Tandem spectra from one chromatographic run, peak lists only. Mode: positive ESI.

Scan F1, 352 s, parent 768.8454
small (<20%): m/z 102.055,112.095,120.077,121.086,285.094,293.086,295.113,302.109,313.113,320.117,343.122,354.188,359.108,370.143,371.201,372.181,388.236,403.150,410.225,428.215,446.258,460.174,574.295,575.296,632.231,646.337,647.328,675.823,676.305,758.428,759.417,759.848,760.341
large (>20%): m/z 445.250,645.330,768.851

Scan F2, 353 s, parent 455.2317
small (<20%): m/z 99.053,105.064,255.145,256.139,269.080,278.166,279.146,284.137,313.285,314.165,326.142,338.283,342.174,359.186,373.214,376.186,380.184,382.264,395.962,411.751,412.208,415.202,433.197,442.210,445.265,452.238,453.210
large (>20%): m/z 110.070,120.080,257.150,285.127,317.159,414.191,432.208,455.237

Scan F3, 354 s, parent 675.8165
small (<20%): m/z 132.069,296.157,318.190,346.074,386.997,394.186,427.159,531.329,674.045
large (>20%): m/z 118.070,120.080,129.096,254.976,274.088,293.102,294.094,301.125,320.121,327.225,331.055,340.046,355.223,367.026,376.191,384.205,386.155,388.213,411.133,445.245,445.385,505.254,603.786,632.087,645.324,646.339,675.813

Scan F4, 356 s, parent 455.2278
small (<20%): m/z 93.039,111.070,129.105,262.781,276.163,309.148,313.736,327.143,333.078,334.091,338.133,341.913,346.981,368.297,393.159,416.237,420.961,433.219,452.311
large (>20%): m/z 102.054,110.076,120.074,135.087,270.178,285.138,286.148,331.199,386.217,394.975,414.201,415.189,432.215

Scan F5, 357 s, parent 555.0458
small (<20%): m/z 111.010,112.019,115.982,120.080,129.051,134.039,144.051,147.086,260.025,277.031,280.156,293.105,337.040,347.223,396.261,433.027,433.929,438.946,495.737
large (>20%): m/z 97.009,98.987,110.068,124.999,251.018,264.041,288.900,291.178,293.024,312.991,324.072,368.082,396.041,408.168,419.234,432.234,498.693

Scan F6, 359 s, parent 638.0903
small (<20%): m/z 100.046,110.067,112.089,115.087,132.067,157.147,286.184,294.101,295.099,306.135,318.182,320.036,326.143,347.028,348.118,349.020,371.168,382.191,385.229,403.930,433.167,438.136,439.193,456.242,474.722,500.270,513.227,514.218,540.924,569.949,586.286,591.040,605.804,606.031,612.028
large (>20%): m/z 293.099

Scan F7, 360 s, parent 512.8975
small (<20%): m/z 110.091,116.037,210.092,281.151,298.191,299.239,312.201,313.195,331.124,347.024,350.022,382.168,394.206,395.081,401.244,409.225,421.152,428.159,434.292,446.231,449.163,455.280,464.280,486.181,498.268
large (>20%): m/z 102.050,120.077,445.251

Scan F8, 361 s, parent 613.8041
small (<20%): m/z 103.050,143.117,157.133,267.120,312.173,314.144,327.243,330.188,338.151,382.183,386.156,409.198,414.176,473.725,474.231,474.711,518.227,553.758,567.270,603.270
large (>20%): m/z 110.071,120.077,285.127,323.149,329.193,416.228,417.227,531.255,532.257,553.254,602.795

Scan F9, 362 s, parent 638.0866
small (<20%): m/z 102.060,104.049,110.064,112.083,114.054,115.083,121.092,122.067,132.059,157.130,160.062,266.169,272.122,272.234,289.170,294.106,295.102,297.126,337.128,344.251,347.016,349.020,350.154,404.207,420.227,455.231,456.243,473.253,505.177,508.318,517.511,532.238,605.803,606.290,636.584
large (>20%): m/z 293.098

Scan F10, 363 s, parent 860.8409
small (<20%): m/z 136.826,503.169,600.683,605.868,676.036
large (>20%): m/z 110.066,136.076,141.002,170.200,268.091,274.093,279.095,293.098,295.145,310.670,344.173,348.978,355.196,373.140,389.967,398.166,413.222,444.258,492.195,530.234,547.260,549.229,587.279,667.984,694.175,695.367,707.344,707.941,738.398,753.221,811.445

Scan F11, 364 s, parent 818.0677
large (>20%): m/z 110.067,120.083,157.128,255.149,267.104,273.125,275.121,289.105,295.132,297.177,308.233,312.154,313.175,320.128,329.202,355.242,368.677,371.137,382.180,383.199,386.179,399.230,405.169,416.214,478.291,482.749,553.241,590.314,621.295,624.398,633.283,640.798,645.296,705.142,806.376,818.075

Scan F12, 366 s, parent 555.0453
small (<20%): m/z 106.052,107.074,110.066,112.098,115.086,120.108,124.018,125.012,129.097,139.029,179.007,265.024,266.167,267.170,285.012,304.989,310.195,328.233,341.860,346.133,347.022,352.216,368.050,425.964,443.934,445.957,453.004,467.750,479.525,481.213,508.254,515.306
large (>20%): m/z 293.083,324.067,325.059,396.048

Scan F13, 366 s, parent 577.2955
large (>20%): m/z 49.046,110.069,122.066,127.087,157.062,160.047,287.051,310.134,312.143,315.084,319.176,327.161,345.285,364.985,368.175,369.170,415.695,419.240,420.240,426.222,432.733,454.801,464.233,493.210,498.254,498.794,499.749,500.240,539.287,540.253,540.832,541.312,554.825,555.315,556.283,560.806

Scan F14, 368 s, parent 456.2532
small (<20%): m/z 100.089,105.065,116.068,154.080,212.107,219.155,280.236,283.761,291.162,292.206,295.133,322.201,329.185,341.186,343.053,358.279,359.144,362.713,365.303,408.371,422.250
large (>20%): m/z 110.075,120.079,280.149,299.163,300.160,353.206,364.708,375.238,396.228,407.256,414.238,421.266

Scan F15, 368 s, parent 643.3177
small (<20%): m/z 102.058,112.102,113.062,130.122,280.123,294.139,295.111,302.021,305.147,324.159,330.225,337.199,341.139,346.017,349.028,353.026,355.155,366.171,367.971,369.705,395.723,451.232,475.570,514.286,515.292,533.138,565.332,569.779,581.266,582.451
large (>20%): m/z 110.067,120.078,322.188,365.191,401.189,580.261

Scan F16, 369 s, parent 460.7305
small (<20%): m/z 110.967,112.094,135.034,144.011,264.140,304.173,307.168,325.117,332.106,345.107,347.000,350.151,353.883,358.147,364.703,370.183,458.198
large (>20%): m/z 113.143,115.075,143.066,263.131,263.223,277.069,298.159,302.015,320.675,322.117,333.137,346.013,364.148,367.190,411.155,424.223,439.226,453.750,458.339

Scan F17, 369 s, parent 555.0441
small (<20%): m/z 144.027,251.021,260.037,265.025,278.029,331.676,346.006,388.177,390.998,395.338,414.268,446.150,461.968,464.241,481.244,508.196,532.911,542.298
large (>20%): m/z 110.070,113.098,125.009,126.014,277.032,279.127,293.066,294.134,312.174,324.058,326.051,341.139,352.059,368.041,371.243,396.044,401.705,494.201

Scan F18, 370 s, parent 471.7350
small (<20%): m/z 93.039,95.061,111.077,120.042,130.062,132.093,158.078,278.122,294.135,297.150,306.122,325.154,326.152,328.130,332.142,341.138,357.141,386.145,397.192,435.180,437.227,453.188,454.193,457.189
large (>20%): m/z 110.072,296.151,324.145

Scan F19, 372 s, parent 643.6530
small (<20%): m/z 98.017,105.076,108.055,113.103,115.043,122.073,126.088,131.091,173.094,293.083,306.151,339.135,342.044,347.020,403.235,425.208,452.724,460.229,493.166,497.751,511.268
large (>20%): m/z 102.052,110.070,120.084,276.713,303.024,311.169,322.193,345.998,349.006,401.203,514.283,515.284,561.284,572.289,580.290

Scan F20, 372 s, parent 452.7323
small (<20%): m/z 102.051,115.081,255.169,258.042,264.158,274.125,296.042,304.103,309.372,321.662,347.191,355.033,370.200,376.180,383.191,390.225,400.227,401.201,408.259,409.231
large (>20%): m/z 112.082,120.076,263.140,323.167,350.175,375.165

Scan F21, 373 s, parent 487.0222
small (<20%): m/z 93.041,96.046,111.073,119.049,129.099,131.085,132.090,136.073,260.195,261.199,279.098,320.168,338.706,339.223,341.176,365.213,367.211,375.215,376.235,377.244,380.132,381.242,381.755,386.236,392.180,409.226,419.140,437.163,446.248,451.257,452.257,468.251,474.212,479.262
large (>20%): m/z 110.070,338.190

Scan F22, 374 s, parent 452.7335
small (<20%): m/z 95.094,110.064,112.085,246.175,274.150,289.089,299.159,302.025,309.226,312.685,317.208,321.677,326.677,343.002,347.193,349.112,350.167,351.185,358.136,361.215,361.683,376.165,381.251,401.216,401.737,408.226,443.741,450.293,451.187
large (>20%): m/z 120.078,263.140,264.136

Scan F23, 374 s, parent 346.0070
small (<20%): m/z 97.071,98.970,102.965,106.054,111.085,111.977,113.098,114.939,127.072,130.960,132.942,142.066,146.934,148.974,172.032,186.044,258.049,259.027,260.178,284.995,289.056,293.871,298.054,300.017,303.007,303.983,305.343,326.984
large (>20%): m/z 99.090,112.097,302.024

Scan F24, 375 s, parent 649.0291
small (<20%): m/z 199.921,261.218,293.090,354.181,408.767,419.156,430.967,482.566,497.271,509.276,563.277,566.998,575.320,609.477
large (>20%): m/z 105.061,110.070,112.093,129.105,131.078,136.071,159.087,254.155,299.130,302.007,315.076,320.164,326.146,329.199,329.708,346.033,375.219,556.292,568.965,574.828,609.318,640.407

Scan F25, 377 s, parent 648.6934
small (<20%): m/z 99.093,115.092,243.110,289.144,301.101,311.263,316.138,326.209,349.160,354.722,419.152,460.285,461.252,472.977,496.251,501.791,514.311,515.997,646.961
large (>20%): m/z 110.073,111.059,113.101,129.104,131.081,136.083,159.077,274.095,276.142,279.151,338.188,341.174,387.163,585.336,609.324,624.874,648.699

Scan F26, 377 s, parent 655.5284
small (<20%): m/z 112.080,113.102,127.109,129.107,264.129,301.143,315.085,328.698,329.153,354.137,382.216,387.734,418.228,421.196,465.208,474.211,488.877,492.197,515.928,528.238,540.263,572.311,577.781,610.987
large (>20%): m/z 104.050,110.070,120.078,263.140,310.139,464.212,488.237,539.588,539.899,577.287

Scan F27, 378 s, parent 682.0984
small (<20%): m/z 116.082,254.137,256.144,270.169,302.012,311.148,318.200,325.164,349.228,350.145,365.298,395.249,421.193,474.234,481.366,505.315,540.827,555.843,569.918,570.304,680.562
large (>20%): m/z 110.070,262.240,263.146,345.139,346.001,352.129,367.248,393.179,442.217,464.207,527.727,537.256,541.335,554.839,555.345

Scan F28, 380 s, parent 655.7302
small (<20%): m/z 111.099,112.084,264.130,283.202,293.089,310.151,324.123,346.022,350.150,366.696,382.189,395.701,402.207,431.242,440.268,457.267,470.308,488.232,490.906,515.710,538.746,539.935,540.282,545.572,577.270,586.790,600.782,639.011
large (>20%): m/z 110.070,120.070,127.089,263.133,315.077,367.228,539.588,577.783

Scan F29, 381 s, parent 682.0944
large (>20%): m/z 110.071,111.066,129.104,156.077,263.143,284.142,304.129,315.076,322.150,338.033,349.118,350.155,364.911,367.155,381.206,403.954,412.250,436.203,459.173,464.205,469.777,498.334,521.552,540.838,541.342,554.813,555.324,556.000,562.227,577.744,578.265,578.802,603.922,631.865,648.993,679.461

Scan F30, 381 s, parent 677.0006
small (<20%): m/z 127.093,128.077,197.158,312.137,329.190,492.223,534.144,538.040,567.245
large (>20%): m/z 101.023,101.064,110.068,155.083,254.998,263.139,281.150,293.096,299.177,310.130,315.082,315.173,328.293,345.326,350.152,367.200,384.261,395.241,408.180,412.243,461.057,464.216,527.733,539.586,577.304,577.753,618.053

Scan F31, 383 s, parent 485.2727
small (<20%): m/z 99.091,109.061,124.072,126.081,127.077,130.090,131.081,136.079,279.099,285.156,299.183,305.200,308.172,320.165,338.183,355.177,356.208,364.097,370.201,373.896,375.206,376.200,392.141,403.203,407.257,409.201,425.270,435.752,451.249,452.284,477.786
large (>20%): m/z 110.070

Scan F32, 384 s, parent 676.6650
large (>20%): m/z 110.067,136.087,141.064,262.149,263.137,280.204,282.141,283.127,287.071,292.122,293.100,297.170,299.171,302.017,306.007,308.097,311.164,312.966,352.127,355.198,367.227,368.253,373.148,394.241,412.260,421.235,447.094,464.224,466.225,527.740,539.932,563.286,577.286,578.278,612.358,659.218

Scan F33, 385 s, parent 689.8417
small (<20%): m/z 272.189,305.168,339.180,340.180,366.179,367.160,374.185,375.163,402.162,435.715,442.181,457.288,506.750,527.273,532.768,536.283,605.817,645.039,651.324
large (>20%): m/z 101.067,102.056,110.071,120.080,127.046,129.100,293.118,322.188,337.199,384.155,449.219,451.223,580.269,647.036,671.341,679.346,680.338

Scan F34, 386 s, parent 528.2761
small (<20%): m/z 106.097,111.073,113.063,123.072,130.060,132.095,178.167,270.092,279.256,296.156,297.154,306.130,317.247,324.145,327.182,341.168,360.186,385.691,385.782,388.711,390.658,394.181,399.219,403.148,406.190,409.191,437.223,440.229,487.201,497.163
large (>20%): m/z 95.054,110.074

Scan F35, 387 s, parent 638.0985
small (<20%): m/z 102.051,110.068,112.120,115.022,120.101,129.116,132.064,160.072,263.292,294.098,295.109,307.220,341.101,342.007,345.072,347.022,357.164,385.135,393.032,419.303,447.156,460.055,461.907,463.187,470.244,495.406,523.946,538.297,543.224,547.012,619.304,635.355
large (>20%): m/z 293.101

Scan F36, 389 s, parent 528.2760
small (<20%): m/z 96.041,124.079,130.072,132.098,261.110,269.085,286.934,296.156,302.006,306.130,313.151,316.152,327.142,330.148,332.226,334.114,361.147,376.191,383.178,385.186,390.171,393.972,394.321,397.191,397.678,399.208,406.197,407.196,437.240,438.235,440.746,441.238,458.193,483.739,510.278
large (>20%): m/z 110.068

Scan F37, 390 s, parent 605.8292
small (<20%): m/z 102.052,109.093,167.067,283.180,285.135,302.173,314.171,329.187,374.050,399.236,401.712,407.227,410.194,421.701,438.265,452.251,460.263,488.286,500.320,505.238,523.457,535.346,541.836,573.325,596.842,597.828
large (>20%): m/z 110.069,313.152,315.080,327.203,402.227,451.245,521.274,533.804,534.301,572.324

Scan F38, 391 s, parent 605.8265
small (<20%): m/z 93.043,98.016,112.099,123.119,257.072,259.044,263.076,282.178,289.998,300.173,305.172,313.156,338.188,346.010,366.899,390.377,427.302,451.267,469.275,496.256,500.273,506.316,534.016,534.579,554.290,557.093,570.351,572.321,597.329
large (>20%): m/z 110.077,315.078,402.200,426.231,533.802,534.303,534.810

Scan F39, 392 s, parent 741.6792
small (<20%): m/z 103.045,277.142,288.130,321.167,330.142,336.129,339.187,341.153,343.684,349.023,358.129,374.153,405.193,436.196,452.252,496.172,633.232,687.390,738.318
large (>20%): m/z 102.052,110.072,115.084,120.081,129.100,136.071,284.099,328.157,338.183,343.184,451.265,452.733,538.303,539.303,540.304,685.374,686.373

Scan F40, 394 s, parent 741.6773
small (<20%): m/z 101.063,102.052,103.049,105.063,115.082,121.082,129.095,136.080,275.124,321.160,326.148,327.125,330.186,343.683,348.154,355.129,363.145,372.128,375.174,378.713,379.702,381.151,496.181,497.208,633.256,687.377
large (>20%): m/z 110.071,120.078,338.182,343.197,398.167,451.268,538.304,539.304,685.368,686.369

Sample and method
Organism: Homo sapiens
Instrument: micrOTOF-Q II
Study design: Metabolomics and lipidomics of cells infected with SARS-CoV-2 to find biomarkers of the inflammatory condition.
Sample: method: HPLC-MS, micrOTOF-Q II
Data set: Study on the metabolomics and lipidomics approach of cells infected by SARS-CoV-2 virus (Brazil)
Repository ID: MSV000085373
